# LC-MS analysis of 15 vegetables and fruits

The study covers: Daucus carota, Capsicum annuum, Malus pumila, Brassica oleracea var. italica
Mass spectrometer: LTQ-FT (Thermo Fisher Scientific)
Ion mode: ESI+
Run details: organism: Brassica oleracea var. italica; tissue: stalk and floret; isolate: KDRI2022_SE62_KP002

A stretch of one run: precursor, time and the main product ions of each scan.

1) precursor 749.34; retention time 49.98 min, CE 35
434.14 6
464.23 11
587.23 100
626.21 21
627.32 3
730.18 2
731.35 2

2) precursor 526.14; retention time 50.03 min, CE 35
159.96 100
220.96 3
306.93 4
348.10 4
379.01 4
396.96 5
494.25 2
495.00 3
508.20 3

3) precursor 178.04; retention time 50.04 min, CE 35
88.93 6
95.90 8
97.88 39
113.86 100
115.89 3
117.88 16
118.92 3
143.91 24

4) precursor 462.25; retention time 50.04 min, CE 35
152.24 11
161.98 5
185.06 5
194.24 6
203.13 8
260.64 6
275.25 13
283.99 12
284.85 7
286.23 5
296.89 6
299.26 6
309.32 14
325.01 4
328.47 12
333.19 4
341.10 6
364.32 11
374.48 16
375.80 27
381.08 28
384.31 15
388.43 5
390.58 19
399.79 4
403.34 5
426.33 15
427.30 10
433.20 4
439.41 16
442.30 12
444.03 100
445.45 19
447.02 7
453.35 18
462.36 14

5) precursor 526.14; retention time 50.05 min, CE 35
159.94 100
160.98 63
222.05 4
257.22 2
274.95 3
289.16 3
307.15 2
308.10 4
349.12 5
374.19 3
380.14 6
397.07 3
397.96 8
452.30 2
483.43 3
491.24 3
495.81 5
505.37 2
509.09 7

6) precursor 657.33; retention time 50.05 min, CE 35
203.14 14
204.06 39
205.13 7
219.09 19
220.04 37
221.16 9
275.12 82
276.19 19
291.11 53
292.22 14
349.79 2
375.32 2
421.27 3
422.29 2
437.31 14
438.26 10
454.37 9
455.35 3
477.31 5
478.43 3
493.33 72
494.32 44
495.32 58
496.36 40
511.26 100
512.33 73
537.28 4
622.18 3
639.59 13
640.36 28
641.36 21

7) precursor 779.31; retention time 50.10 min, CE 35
573.17 100
591.10 3
599.10 10
617.16 39
638.10 2
678.25 2
717.28 3
734.60 16
735.30 86
760.58 4
761.36 21
770.24 2

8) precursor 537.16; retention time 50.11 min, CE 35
173.18 8
190.98 23
193.18 6
203.08 15
207.07 12
208.95 4
225.28 4
241.01 10
251.32 5
259.15 4
273.12 5
288.34 4
297.24 7
313.10 6
315.09 6
324.82 10
333.13 5
350.91 10
369.19 32
375.04 6
376.28 5
391.27 5
402.93 6
418.31 5
420.86 21
437.26 5
439.08 66
453.24 5
456.99 100
483.30 4
493.19 5
501.49 5
512.94 5
518.24 6
519.22 65
520.33 7

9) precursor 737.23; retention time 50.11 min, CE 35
207.03 18
351.19 11
369.05 100
371.15 2
410.90 2
554.30 2
573.22 2
574.40 7
575.46 4
682.47 6
700.11 4
706.84 2
709.35 3
718.42 20
719.26 5

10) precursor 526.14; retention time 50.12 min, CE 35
155.21 3
159.03 3
159.92 100
160.99 73
221.97 10
251.08 3
274.04 4
287.12 2
289.06 12
307.06 3
311.36 2
314.24 6
318.32 2
332.19 3
342.25 3
348.14 5
349.08 2
366.28 4
378.96 2
379.98 4
397.27 4
423.45 2
439.06 5
446.88 4
452.12 2
476.84 7
485.58 10
491.22 5
495.57 4
496.18 3
499.99 4
508.42 10
509.28 26
518.49 4

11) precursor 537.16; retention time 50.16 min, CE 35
151.12 2
165.05 4
191.07 27
193.23 6
207.14 6
208.96 9
259.19 6
270.52 3
315.12 7
351.22 11
364.50 2
369.17 22
402.97 4
417.46 7
421.14 41
422.38 5
423.06 3
438.28 24
439.05 83
441.39 3
443.13 3
451.35 4
456.29 7
456.99 100
472.35 3
473.15 5
493.13 6
496.87 5
501.28 6
504.35 4
505.41 2
509.36 8
519.31 28
520.36 4
523.25 3
528.56 3

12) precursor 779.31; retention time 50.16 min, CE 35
573.30 87
599.16 8
616.52 4
617.27 29
735.10 100
760.38 5
761.25 14

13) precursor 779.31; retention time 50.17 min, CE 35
370.13 3
384.05 2
483.31 2
573.25 29
574.27 69
599.40 5
600.04 8
603.09 3
604.37 2
617.26 16
618.10 44
627.26 2
631.61 7
643.48 2
698.57 2
720.88 2
734.43 5
735.68 56
736.34 100
744.32 9
748.28 4
756.74 4
760.84 3
761.70 21
762.40 17

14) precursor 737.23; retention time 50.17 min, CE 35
207.04 18
258.94 2
272.18 2
276.28 2
312.32 2
350.94 14
369.05 100
371.14 4
434.10 2
441.92 3
471.37 2
532.95 2
573.05 3
574.29 14
575.32 4
576.58 2
590.44 6
615.46 3
616.40 3
635.38 2
638.14 2
639.46 4
656.22 4
666.47 2
667.49 4
693.01 3
694.10 3
700.45 11
701.61 2
703.99 3
705.10 6
718.42 23
719.49 11
727.98 3

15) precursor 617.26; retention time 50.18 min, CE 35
573.25 100
599.17 17

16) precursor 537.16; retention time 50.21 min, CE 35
191.11 23
209.02 7
230.99 2
271.42 3
309.37 2
315.19 2
351.38 2
369.26 11
391.28 3
417.27 9
420.98 27
438.98 100
447.84 2
456.97 99
500.47 3
505.36 3
518.20 3
519.16 18
527.62 3

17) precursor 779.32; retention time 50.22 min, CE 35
369.09 2
411.13 3
573.21 92
599.26 12
616.64 9
617.27 44
717.13 3
720.71 2
734.49 4
735.13 100
742.31 3
743.54 3
759.51 2
760.62 15
761.40 17

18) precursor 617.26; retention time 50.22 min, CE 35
573.22 100
599.19 22

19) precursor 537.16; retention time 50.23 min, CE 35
171.21 4
191.02 22
192.09 16
204.16 4
207.07 6
315.68 5
342.93 7
373.36 6
375.07 6
376.27 11
386.48 8
400.29 5
404.56 4
417.47 7
418.36 5
420.41 6
421.98 31
424.24 10
438.53 8
439.90 82
447.21 7
454.32 5
456.21 5
457.06 20
458.05 100
477.18 5
483.92 10
487.80 9
492.09 13
493.42 15
494.51 7
502.16 13
507.72 11
510.90 4
520.10 31
521.19 6

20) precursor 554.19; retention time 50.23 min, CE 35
307.29 6
361.15 5
387.34 6
390.99 5
392.15 12
417.32 11
430.05 10
431.22 7
437.92 5
443.11 5
445.96 5
453.42 7
472.59 16
475.85 16
480.21 8
482.38 7
491.01 10
495.97 8
498.24 8
500.49 33
506.79 12
509.43 10
512.38 7
517.27 38
518.23 29
521.21 6
522.74 21
524.25 13
529.83 5
532.80 5
535.26 100
536.02 37
536.84 44
537.45 5
543.61 5
544.85 22

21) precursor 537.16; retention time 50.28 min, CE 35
192.16 16
209.10 11
210.29 5
212.93 7
219.97 6
301.50 6
310.46 5
333.92 9
337.95 7
369.39 9
370.06 5
376.18 12
399.00 5
403.98 6
417.34 14
422.05 44
439.04 12
439.78 100
440.54 18
442.47 6
444.24 5
445.48 6
457.56 71
458.22 32
463.46 8
479.59 8
492.29 8
494.43 7
498.42 8
501.69 14
506.17 7
510.58 5
516.12 8
519.45 45
520.33 25
521.30 5

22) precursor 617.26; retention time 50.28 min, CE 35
573.16 100
598.73 6
599.36 15

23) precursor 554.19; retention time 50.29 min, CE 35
192.16 13
236.12 4
273.20 7
343.10 5
365.31 3
373.19 4
392.15 9
397.43 3
421.97 9
427.22 6
431.29 8
433.09 3
438.53 4
439.29 4
447.08 5
449.23 4
461.23 10
472.41 14
484.41 4
490.36 5
493.67 7
495.56 9
500.03 12
504.13 5
507.86 8
508.49 6
510.20 4
512.96 9
517.86 20
518.52 6
519.71 10
522.57 24
527.29 4
535.27 70
536.14 100
537.09 43

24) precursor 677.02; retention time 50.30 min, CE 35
207.21 10
263.47 12
309.12 17
364.08 17
369.16 7
377.26 9
451.68 7
453.40 7
469.51 8
473.27 13
497.22 20
507.37 11
511.60 8
514.14 13
515.25 10
519.23 11
552.92 7
561.36 9
581.46 8
586.53 14
595.65 12
604.16 19
613.27 8
616.42 9
617.67 13
628.36 14
631.19 8
632.25 9
633.40 17
634.28 8
640.24 32
641.20 16
645.43 11
658.34 100
659.23 57
665.23 9

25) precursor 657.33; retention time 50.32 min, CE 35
203.06 9
204.04 23
219.13 13
220.08 16
275.25 52
291.17 31
421.30 4
437.19 13
438.36 4
454.32 5
477.29 6
493.36 50
494.18 2
495.28 57
511.34 100
639.29 11
640.46 18

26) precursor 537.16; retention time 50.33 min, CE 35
191.11 21
192.26 16
209.63 4
286.11 9
304.24 3
337.46 4
353.91 14
358.41 4
368.66 5
371.15 6
374.74 3
386.27 9
403.26 2
417.48 4
421.59 8
422.24 7
423.34 4
428.76 2
439.83 85
440.52 9
442.05 7
455.34 10
457.93 100
462.41 9
474.71 2
476.36 6
479.25 4
484.81 2
488.06 3
490.01 3
491.80 11
493.55 4
494.78 26
509.35 3
520.12 33
521.39 6

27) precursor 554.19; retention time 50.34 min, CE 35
197.13 5
251.08 4
280.36 4
287.26 5
342.29 5
353.33 4
364.27 7
371.26 4
373.32 4
378.39 5
389.32 5
400.94 4
406.92 13
407.60 5
408.36 6
423.86 4
425.13 7
429.09 4
454.10 10
464.74 11
473.35 7
489.85 10
510.31 11
512.94 4
517.38 20
521.92 13
523.21 5
524.21 16
525.65 5
526.76 20
527.60 4
535.38 100
536.46 79
537.25 26
538.83 8
544.55 18

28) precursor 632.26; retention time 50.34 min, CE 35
452.28 19
470.28 100
614.22 2

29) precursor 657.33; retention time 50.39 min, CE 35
203.00 7
204.10 28
219.20 12
220.05 17
275.12 52
291.15 35
375.19 2
421.35 4
437.27 11
438.30 2
454.31 6
477.36 5
493.33 55
495.28 49
496.39 2
511.27 100
521.38 3
605.18 2
638.76 4
639.65 15
640.44 17

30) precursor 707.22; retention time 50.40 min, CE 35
207.06 27
285.31 2
291.08 5
320.90 3
336.17 2
339.01 52
350.99 20
369.08 100
426.04 2
490.40 2
529.04 10
545.02 4
559.78 5
560.95 8
564.43 3
583.24 2
608.37 3
609.44 4
625.91 2
670.98 4
675.58 3
688.29 14
689.39 8

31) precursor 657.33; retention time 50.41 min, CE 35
203.85 61
205.02 16
219.04 23
220.13 38
220.93 7
275.13 69
276.18 38
291.14 60
292.21 31
350.26 3
421.22 4
422.36 3
437.34 19
438.39 13
439.58 4
454.32 8
455.65 2
478.41 4
493.24 64
494.32 60
495.36 66
496.31 58
511.33 100
512.35 96
513.48 3
521.52 3
557.27 3
560.31 3
608.55 4
620.76 3
622.41 2
623.65 2
639.72 17
640.45 27
641.29 28
646.19 4

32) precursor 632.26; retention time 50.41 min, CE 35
452.29 16
470.33 100

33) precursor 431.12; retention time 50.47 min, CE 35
202.19 16
219.09 16
221.12 18
255.47 11
273.16 15
277.07 14
284.05 8
291.74 15
299.29 9
300.24 26
303.13 15
309.28 13
314.31 9
315.18 6
328.41 9
332.81 7
361.71 8
366.29 8
367.11 8
370.13 9
371.27 6
381.52 31
384.49 14
385.56 8
387.40 13
388.99 13
392.45 10
394.21 10
395.13 17
399.19 7
404.42 15
409.05 19
412.31 100
413.34 88
414.50 7
421.91 75

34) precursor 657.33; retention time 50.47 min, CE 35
202.98 12
204.09 25
219.13 16
220.15 21
275.15 67
291.10 46
375.24 2
391.26 2
421.29 5
437.26 15
454.24 3
477.45 3
493.39 62
494.73 6
495.42 50
511.27 100
512.28 3
521.28 3
639.27 16
640.38 23

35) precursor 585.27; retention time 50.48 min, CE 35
420.18 4
432.22 2
462.26 20
463.34 8
464.26 100

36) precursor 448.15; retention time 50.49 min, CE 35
248.69 4
265.88 5
315.20 3
332.87 19
368.05 100
412.11 2
425.99 4
429.38 3
430.26 7

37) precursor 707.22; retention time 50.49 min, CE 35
207.06 25
257.13 2
303.01 3
312.05 2
314.99 2
339.03 41
351.05 9
364.85 3
369.10 100
526.05 6
528.50 5
529.27 3
530.29 4
544.62 17
545.53 5
549.60 2
553.59 2
560.19 4
577.98 2
593.95 5
597.26 2
606.58 4
622.21 6
635.17 2
643.52 3
663.04 5
669.76 10
670.66 7
671.50 2
688.22 20
689.45 20

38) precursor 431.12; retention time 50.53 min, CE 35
171.13 9
193.18 10
219.04 17
221.00 14
255.13 9
257.22 11
268.98 13
273.75 8
286.51 12
291.07 50
291.94 10
301.04 11
309.27 9
314.11 21
316.94 13
342.58 12
366.90 16
368.48 10
371.10 17
373.36 8
382.35 10
384.30 30
395.23 25
396.29 13
398.07 9
398.81 11
400.51 17
402.30 17
403.28 19
404.42 9
408.68 13
412.25 81
413.22 100
414.13 18
417.63 15
421.68 45

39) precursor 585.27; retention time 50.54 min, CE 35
420.30 4
432.25 2
462.28 20
464.20 100

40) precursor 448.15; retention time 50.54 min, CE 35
231.09 2
248.53 6
293.03 2
312.14 4
319.01 4
328.88 4
332.72 19
345.58 2
346.67 3
358.47 2
367.94 100
371.04 2
386.71 3
403.22 3
404.12 3
430.09 5
438.77 2
